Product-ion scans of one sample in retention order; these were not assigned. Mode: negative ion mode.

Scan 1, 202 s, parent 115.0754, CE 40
m/z = 51.2825,54.8862,55.7202,57.5644,64.2315,67.4793,69.8095,73.4639,73.5329,89.9131,91.5970,110.6849,115.0757
Relative = 62,62,53,62,58,53,57,59,54,48,60,51,100

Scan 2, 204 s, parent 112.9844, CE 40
m/z = 68.9945,103.3752,112.9843
Relative = 100,2,2

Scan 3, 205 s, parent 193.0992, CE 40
m/z = 51.3222,60.1344,78.2955,78.9579,134.2078,162.1405,193.0987
Relative = 24,22,21,44,24,22,100

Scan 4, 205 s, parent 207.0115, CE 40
m/z = 51.1391,53.8339,56.5695,61.1561,65.4532,79.9564,100.5682,137.5468,139.8026,207.0115
Relative = 20,19,21,18,16,33,18,17,22,100

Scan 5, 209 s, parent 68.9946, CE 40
m/z = 59.3607,60.0371,68.9945
Relative = 7,7,100

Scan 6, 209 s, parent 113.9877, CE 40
m/z = 53.7994,65.0646,68.9946,69.9979,72.6961,73.1339,79.2918,86.2313
Relative = 5,6,100,97,5,5,5,5

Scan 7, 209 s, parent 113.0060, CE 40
m/z = 68.9945
Relative = 100

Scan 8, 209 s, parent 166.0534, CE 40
m/z = 55.6030,60.4219,64.3731,79.9562,96.6959,133.8963,166.0532
Relative = 7,8,8,68,9,10,100

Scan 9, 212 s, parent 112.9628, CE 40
m/z = 68.9946
Relative = 100

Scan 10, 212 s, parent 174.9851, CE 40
m/z = 54.8218,65.3034,66.1985,92.6975,123.5956
Relative = 80,95,87,93,100

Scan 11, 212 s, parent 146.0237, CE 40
m/z = 99.2553,146.0238
Relative = 7,100

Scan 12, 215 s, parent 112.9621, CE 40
m/z = 68.9946,103.3747
Relative = 100,2

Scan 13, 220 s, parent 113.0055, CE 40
m/z = 68.9946
Relative = 100

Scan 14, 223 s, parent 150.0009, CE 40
m/z = 60.8148,62.6781,73.5108,76.6849,115.4423,150.0010
Relative = 1,1,1,1,1,100

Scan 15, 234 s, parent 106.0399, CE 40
m/z = 64.0181,65.0132,79.0090,106.0399
Relative = 19,24,3,100

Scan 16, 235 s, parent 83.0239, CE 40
m/z = 56.1937,77.4845,83.0241
Relative = 30,24,100

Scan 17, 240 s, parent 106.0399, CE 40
m/z = 65.0133,66.0087,67.9790,73.0489
Relative = 100,8,3,3

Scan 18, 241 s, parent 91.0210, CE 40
m/z = 50.0026,59.9662,74.9896,75.9611,80.0323,91.0209
Relative = 8,20,100,16,5,9

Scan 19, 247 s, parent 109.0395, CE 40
m/z = 67.0289,85.3460
Relative = 100,17

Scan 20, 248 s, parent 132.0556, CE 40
m/z = 60.0122,67.0290,91.0289,102.9908,105.0448,132.0553
Relative = 32,100,62,40,37,78

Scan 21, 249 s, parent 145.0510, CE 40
m/z = 53.8362,56.5686,58.4080,72.8661,88.3895,94.7268,100.5676,133.8938
Relative = 72,81,74,76,82,94,98,100

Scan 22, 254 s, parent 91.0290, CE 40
m/z = 59.9661,74.9897,75.9611,91.0289
Relative = 18,100,18,15

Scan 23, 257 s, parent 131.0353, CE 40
m/z = 50.3393,51.3086,62.6792,65.0132,69.4711,88.3864,89.0136,111.2897,115.4443,131.0351
Relative = 20,26,21,28,20,25,73,21,24,100

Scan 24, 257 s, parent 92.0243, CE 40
m/z = 65.0134,92.0242
Relative = 100,56

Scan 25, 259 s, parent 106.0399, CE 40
m/z = 65.0133,66.0086
Relative = 100,9

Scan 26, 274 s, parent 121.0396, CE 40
m/z = 50.0974,63.2504,69.9898,70.6933,71.3648,88.3862,91.5482,96.7418
Relative = 91,87,79,81,100,84,86,77

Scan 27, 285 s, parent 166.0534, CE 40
m/z = 69.0870,79.9563,94.9559,114.0927,166.0534
Relative = 11,60,10,10,100

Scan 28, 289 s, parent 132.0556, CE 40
m/z = 51.3096,52.7366,89.3747,127.1387
Relative = 100,93,92,96

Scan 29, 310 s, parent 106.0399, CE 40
m/z = 64.0181,65.0133,69.0602,82.9534,106.0399
Relative = 15,19,3,4,100

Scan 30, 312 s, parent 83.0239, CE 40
m/z = 51.2975,72.4401,83.0240
Relative = 36,37,100

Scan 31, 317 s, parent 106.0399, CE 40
m/z = 52.9659,65.0133,66.0086,66.8906
Relative = 3,100,10,3

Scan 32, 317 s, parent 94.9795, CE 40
m/z = 53.1582,67.4081,76.9689,82.7508,94.9795
Relative = 3,2,100,2,45

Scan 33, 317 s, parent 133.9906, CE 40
m/z = 53.2054,80.9640,133.9912
Relative = 8,100,13

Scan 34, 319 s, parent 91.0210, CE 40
m/z = 50.0026,59.9661,74.9896,75.9612,91.0211
Relative = 12,17,100,15,8

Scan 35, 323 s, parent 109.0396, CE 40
m/z = 58.0289,67.0290,82.0287,109.0395
Relative = 15,100,18,32

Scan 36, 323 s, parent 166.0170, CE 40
m/z = 79.9562,80.9638,166.0171
Relative = 73,5,100

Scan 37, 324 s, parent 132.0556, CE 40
m/z = 50.0025,66.9775,67.0288,91.0288,132.0556
Relative = 27,28,84,100,49

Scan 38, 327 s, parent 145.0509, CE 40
m/z = 51.3552,62.6574,65.6713,69.7704,69.8110,73.8904,75.4526,88.1883,88.3845,98.5257,118.0400,145.0510
Relative = 34,33,31,29,30,31,32,33,37,37,100,44

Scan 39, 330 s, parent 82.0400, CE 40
m/z = 54.9229,77.5100
Relative = 94,100

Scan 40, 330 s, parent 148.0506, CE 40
m/z = 52.8758,58.2542,59.0404,130.0297,131.7378
Relative = 80,73,72,100,82

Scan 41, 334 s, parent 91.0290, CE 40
m/z = 59.9661,74.9895,75.9609,91.0291
Relative = 16,100,14,15

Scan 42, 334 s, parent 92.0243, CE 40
m/z = 53.5090,63.5073,65.0136,72.5673,84.3137
Relative = 41,42,100,39,45

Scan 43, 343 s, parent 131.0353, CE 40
m/z = 52.7821,89.0132,90.0087,111.3112,131.0352
Relative = 15,32,22,16,100

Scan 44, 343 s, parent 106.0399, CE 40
m/z = 65.0133,66.0085,70.0655,76.8128
Relative = 100,6,4,5

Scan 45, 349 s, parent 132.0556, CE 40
m/z = 71.0289,92.0246,107.0350,115.4489
Relative = 29,40,100,39

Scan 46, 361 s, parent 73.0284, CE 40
m/z = 57.7223,69.0720
Relative = 96,100

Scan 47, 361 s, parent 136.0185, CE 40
m/z = 69.6399,69.9444,78.3510,100.5656
Relative = 86,85,100,93

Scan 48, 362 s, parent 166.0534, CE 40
m/z = 52.6794,64.5824,79.9563,80.9638,166.0536
Relative = 8,10,74,8,100

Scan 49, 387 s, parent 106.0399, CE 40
m/z = 54.0183,64.0180,65.0134,106.0399
Relative = 9,22,21,100

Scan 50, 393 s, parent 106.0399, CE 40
m/z = 65.0133,66.0086,82.0973,94.0135
Relative = 100,6,6,5

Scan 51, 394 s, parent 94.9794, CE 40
m/z = 76.9689,94.9795
Relative = 100,43

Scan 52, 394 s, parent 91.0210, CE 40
m/z = 59.9662,74.9897,75.9609
Relative = 19,100,16

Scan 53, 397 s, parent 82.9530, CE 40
m/z = 54.8342,58.0713,66.9582,82.9530
Relative = 6,5,11,100

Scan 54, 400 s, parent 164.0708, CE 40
m/z = 56.0356,72.0080,84.8740,120.0443,139.1349,147.0440,164.0705
Relative = 9,33,8,37,10,100,53

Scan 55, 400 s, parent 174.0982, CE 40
m/z = 75.0118,152.8835,156.0745,164.8631,174.0981
Relative = 30,9,100,8,50

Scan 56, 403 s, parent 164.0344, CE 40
m/z = 72.0079,120.0444,147.0443,157.1273
Relative = 29,32,100,6

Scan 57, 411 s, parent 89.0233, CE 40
m/z = 56.5692,69.5574,70.6399,81.9688,89.0232
Relative = 41,37,36,40,100

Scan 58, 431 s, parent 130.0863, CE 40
m/z = 67.9957,71.4852,88.3903,92.4904,123.3116,130.0862
Relative = 10,10,11,12,11,100

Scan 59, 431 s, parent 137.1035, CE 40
m/z = 78.2958,81.4936,84.1018,84.6978,88.3858,116.3001,123.7603,137.1032
Relative = 22,19,18,16,22,19,18,100

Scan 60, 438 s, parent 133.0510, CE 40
m/z = 64.8957,97.8958,120.8756,133.0511
Relative = 12,12,12,100

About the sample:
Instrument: Thermo Q Exactive Orbitrap
Sample: material: DMEM with 10% fetal bovine serum; run type: medium control; group: +DON; chromatography: HILIC; SeQuant ZIC-pHILIC 5um polymer, 150x2.1mm
Data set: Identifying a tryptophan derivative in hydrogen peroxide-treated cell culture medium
